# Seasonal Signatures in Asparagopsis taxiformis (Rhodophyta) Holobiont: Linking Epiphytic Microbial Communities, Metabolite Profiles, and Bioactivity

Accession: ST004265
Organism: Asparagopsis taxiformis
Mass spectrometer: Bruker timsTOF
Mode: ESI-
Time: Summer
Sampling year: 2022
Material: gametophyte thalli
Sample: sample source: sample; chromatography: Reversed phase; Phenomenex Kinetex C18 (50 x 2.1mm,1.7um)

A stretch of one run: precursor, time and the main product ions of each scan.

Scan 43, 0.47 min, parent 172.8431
128.8927:100 172.8414:73

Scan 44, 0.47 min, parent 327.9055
126.9053:100 276.0200:4

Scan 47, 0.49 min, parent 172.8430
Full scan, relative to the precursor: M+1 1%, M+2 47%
128.8928:100 139.0054:16 172.8452:19

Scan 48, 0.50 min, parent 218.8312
126.9050:31 172.8431:100 174.8411:59

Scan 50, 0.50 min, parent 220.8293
126.9048:57 174.8408:100

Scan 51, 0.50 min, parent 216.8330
126.9048:17 170.8449:46 172.8430:100 174.8408:51

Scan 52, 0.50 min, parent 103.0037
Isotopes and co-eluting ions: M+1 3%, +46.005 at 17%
102.9188:100

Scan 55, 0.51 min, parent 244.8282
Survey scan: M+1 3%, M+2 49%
126.9064:17 172.8426:100 174.8408:52

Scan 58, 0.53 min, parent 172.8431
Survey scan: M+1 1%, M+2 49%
125.9941:38 128.8924:100 172.8446:47

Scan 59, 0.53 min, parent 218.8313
126.9051:38 172.8431:100 174.8411:68

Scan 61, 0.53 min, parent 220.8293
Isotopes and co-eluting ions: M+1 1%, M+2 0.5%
126.9049:100 220.8305:8

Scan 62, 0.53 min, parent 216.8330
126.9052:18 170.8453:39 172.8432:100 174.8413:46

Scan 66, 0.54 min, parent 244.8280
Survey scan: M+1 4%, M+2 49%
172.8423:100

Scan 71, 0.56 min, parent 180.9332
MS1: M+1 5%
180.8406:100

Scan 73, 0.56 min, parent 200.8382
120.9120:100 136.9820:70

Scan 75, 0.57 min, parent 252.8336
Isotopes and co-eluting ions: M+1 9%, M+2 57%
252.8313:100

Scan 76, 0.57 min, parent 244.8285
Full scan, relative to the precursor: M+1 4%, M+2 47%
172.8448:100

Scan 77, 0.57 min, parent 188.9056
126.9053:100

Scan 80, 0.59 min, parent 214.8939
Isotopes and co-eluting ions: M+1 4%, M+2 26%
170.8447:100 214.8968:16

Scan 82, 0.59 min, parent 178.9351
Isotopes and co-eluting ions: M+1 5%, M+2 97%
178.8449:100

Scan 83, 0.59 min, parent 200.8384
200.8394:100

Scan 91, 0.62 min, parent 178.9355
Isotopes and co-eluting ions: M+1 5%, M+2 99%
116.9628:100

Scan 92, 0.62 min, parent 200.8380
118.9129:100 141.8845:84

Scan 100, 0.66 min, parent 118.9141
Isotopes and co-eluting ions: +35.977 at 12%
100.9261:100 118.9127:81

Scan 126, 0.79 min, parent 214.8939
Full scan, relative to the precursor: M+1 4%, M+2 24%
172.8425:36 214.8932:100

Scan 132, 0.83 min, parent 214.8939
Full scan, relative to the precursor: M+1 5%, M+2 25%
107.0490:13 214.8949:100

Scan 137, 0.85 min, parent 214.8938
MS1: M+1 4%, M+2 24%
172.8433:24 214.8936:100

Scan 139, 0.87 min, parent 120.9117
121.0302:100

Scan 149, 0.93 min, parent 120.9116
121.0296:100

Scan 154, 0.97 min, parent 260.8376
120.9118:100 126.9054:20

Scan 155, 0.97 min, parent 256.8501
118.9140:100 120.9113:13 157.8361:6

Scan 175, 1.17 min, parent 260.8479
120.9117:100 121.9149:11 126.9054:22

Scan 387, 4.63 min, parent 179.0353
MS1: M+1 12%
120.0215:100

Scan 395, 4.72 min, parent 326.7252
158.8436:64 160.8447:100

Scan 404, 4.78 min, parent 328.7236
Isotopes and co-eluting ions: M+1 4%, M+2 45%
160.8427:100

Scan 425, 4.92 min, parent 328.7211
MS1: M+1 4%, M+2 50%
160.8418:100 162.8364:30 162.8417:44 208.7975:23 262.9071:28 288.8891:28

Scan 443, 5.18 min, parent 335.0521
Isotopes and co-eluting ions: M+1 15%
126.9059:100

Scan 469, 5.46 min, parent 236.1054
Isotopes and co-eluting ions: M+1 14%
177.0918:100

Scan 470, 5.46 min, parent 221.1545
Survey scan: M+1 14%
149.0554:30 221.1535:100

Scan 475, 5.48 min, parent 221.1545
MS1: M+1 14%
205.1230:22 221.1514:100

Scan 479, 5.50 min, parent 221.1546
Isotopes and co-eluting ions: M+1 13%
156.9457:62 221.1528:100

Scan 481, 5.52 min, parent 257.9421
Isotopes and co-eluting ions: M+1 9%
257.9424:100

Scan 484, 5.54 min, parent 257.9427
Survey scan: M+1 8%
126.9054:100

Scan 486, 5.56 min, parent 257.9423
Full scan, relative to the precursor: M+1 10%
257.9387:100

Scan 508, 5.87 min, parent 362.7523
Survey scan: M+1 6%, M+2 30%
120.6311:100

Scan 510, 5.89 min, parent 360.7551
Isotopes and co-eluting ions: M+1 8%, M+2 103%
200.9190:100

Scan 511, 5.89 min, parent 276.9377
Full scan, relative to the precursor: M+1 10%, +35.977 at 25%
126.9048:100 150.0330:9 276.9391:18

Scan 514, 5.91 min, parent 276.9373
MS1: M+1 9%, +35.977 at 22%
126.9051:100 276.9395:33

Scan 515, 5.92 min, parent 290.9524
126.9055:100 190.1023:20 290.9513:24

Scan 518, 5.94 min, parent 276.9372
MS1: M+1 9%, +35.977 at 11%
126.9053:100 276.9382:23

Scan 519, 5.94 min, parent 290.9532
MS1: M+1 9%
126.9048:100 290.9533:14
